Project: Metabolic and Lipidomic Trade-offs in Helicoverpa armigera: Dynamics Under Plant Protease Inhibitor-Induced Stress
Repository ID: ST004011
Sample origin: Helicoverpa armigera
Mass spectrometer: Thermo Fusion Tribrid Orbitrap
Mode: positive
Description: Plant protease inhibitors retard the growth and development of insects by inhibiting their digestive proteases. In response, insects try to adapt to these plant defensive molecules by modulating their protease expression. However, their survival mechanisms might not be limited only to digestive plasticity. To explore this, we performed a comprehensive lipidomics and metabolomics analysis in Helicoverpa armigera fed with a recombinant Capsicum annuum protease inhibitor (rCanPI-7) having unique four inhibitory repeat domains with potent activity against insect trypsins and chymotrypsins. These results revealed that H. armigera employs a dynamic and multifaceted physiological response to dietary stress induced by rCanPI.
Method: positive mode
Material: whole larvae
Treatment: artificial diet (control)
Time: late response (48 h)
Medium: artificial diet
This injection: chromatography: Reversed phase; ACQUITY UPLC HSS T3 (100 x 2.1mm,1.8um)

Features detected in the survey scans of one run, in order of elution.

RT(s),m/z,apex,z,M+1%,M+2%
660,601.519,7.1e5,1,43,-
660,663.544,6.3e5,1,48,-
661,766.576,1.6e5,-,-,-
663,788.618,3.3e5,-,-,-
665,764.803,5.5e5,-,-,-
666,704.522,6.6e5,1,71,-
666,279.232,5.4e5,-,-,-
666,202.078,5.1e5,-,-,-
666,730.595,4.0e5,-,-,-
668,758.644,7.4e5,-,-,-
668,632.524,6.6e5,-,-,-
668,536.503,4.4e5,-,-,-
670,740.546,9.0e5,1,41,-
670,865.579,9.0e5,-,-,-
670,758.633,7.4e5,-,-,-
670,203.085,6.1e5,-,-,-
670,768.589,4.2e5,-,-,-
671,768.554,9.0e5,-,-,-
671,705.554,6.6e5,1,64,-
671,445.367,5.9e5,-,-,-
671,554.514,4.7e5,-,-,-
671,708.576,4.5e5,-,-,-
671,293.211,4.5e5,-,-,-
673,424.451,7.1e5,-,-,-
673,809.574,5.2e5,-,-,-
675,1186.853,6.8e5,2,165,-
675,579.498,5.4e5,-,-,-
675,721.556,3.9e5,-,-,-
677,1172.842,6.1e5,-,-,-
677,565.482,5.6e5,-,-,-
677,554.550,4.3e5,-,-,-
678,1173.844,7.3e5,-,-,-
680,784.506,8.1e5,-,-,-
680,791.143,7.5e5,-,-,-
680,828.623,6.5e5,-,-,-
680,720.553,6.4e5,-,-,-
680,592.566,5.4e5,-,-,-
680,779.101,4.2e5,-,-,-
682,778.109,7.5e5,-,-,-
682,591.498,6.4e5,-,-,-
682,848.539,4.8e5,-,-,-
682,468.477,3.8e5,-,-,-
682,792.156,3.3e5,-,-,-
683,610.541,9.0e5,-,-,-
683,822.540,8.8e5,1,44,-
683,692.521,3.2e5,-,-,-
683,786.534,3.1e5,-,-,-
685,735.601,6.9e5,1,41,-
685,832.582,3.7e5,-,-,-
685,447.117,1.9e5,-,-,-
687,577.519,8.1e5,-,-,-
687,739.573,4.9e5,-,-,-
687,755.605,4.1e5,-,-,-
687,595.529,3.3e5,-,-,-
687,587.465,2.2e5,-,-,-
689,640.624,7.0e5,1,41,-
689,769.584,6.9e5,-,-,-
689,792.629,3.6e5,-,-,-
689,550.519,3.0e5,-,-,-
689,570.457,1.6e5,-,-,-
689,562.491,1.5e5,-,-,-
690,750.586,3.4e5,-,-,-
690,613.480,3.4e5,-,-,-
690,626.535,2.8e5,-,-,-
690,603.515,2.2e5,-,-,-
690,573.489,1.9e5,-,-,-
692,711.539,7.1e5,1,38,-
692,748.526,5.9e5,-,-,-
692,532.508,5.0e5,1,44,-
692,410.435,4.8e5,-,-,-
692,544.508,4.3e5,-,-,-
692,568.531,4.2e5,-,-,-
692,749.577,3.5e5,-,-,-
692,514.483,3.0e5,-,-,-
692,510.487,2.4e5,-,-,-
692,512.503,2.1e5,-,-,-
694,497.456,4.6e5,1,33,-
694,572.488,3.0e5,-,-,-
694,561.488,2.8e5,-,-,-
695,603.534,8.9e5,1,45,-
697,617.514,8.3e5,1,59,-
697,752.602,6.1e5,1,56,-
697,337.273,4.9e5,-,-,-
697,731.568,4.3e5,1,47,-
697,599.503,4.0e5,-,-,-
697,415.357,2.4e5,-,-,-
697,738.567,2.2e5,-,-,-
699,792.548,3.2e5,-,-,-
699,755.580,2.8e5,-,-,-
699,733.604,1.9e5,-,-,-
701,714.543,8.4e5,1,50,-
701,788.516,7.5e5,1,29,-
701,578.513,4.0e5,-,-,-
701,583.469,3.3e5,1,57,-
701,655.470,2.3e5,-,-,-
702,515.412,7.5e5,-,-,-
702,511.472,4.3e5,1,35,-
702,528.499,3.2e5,-,-,-
702,446.120,2.0e5,-,-,-
702,552.498,1.7e5,-,-,-
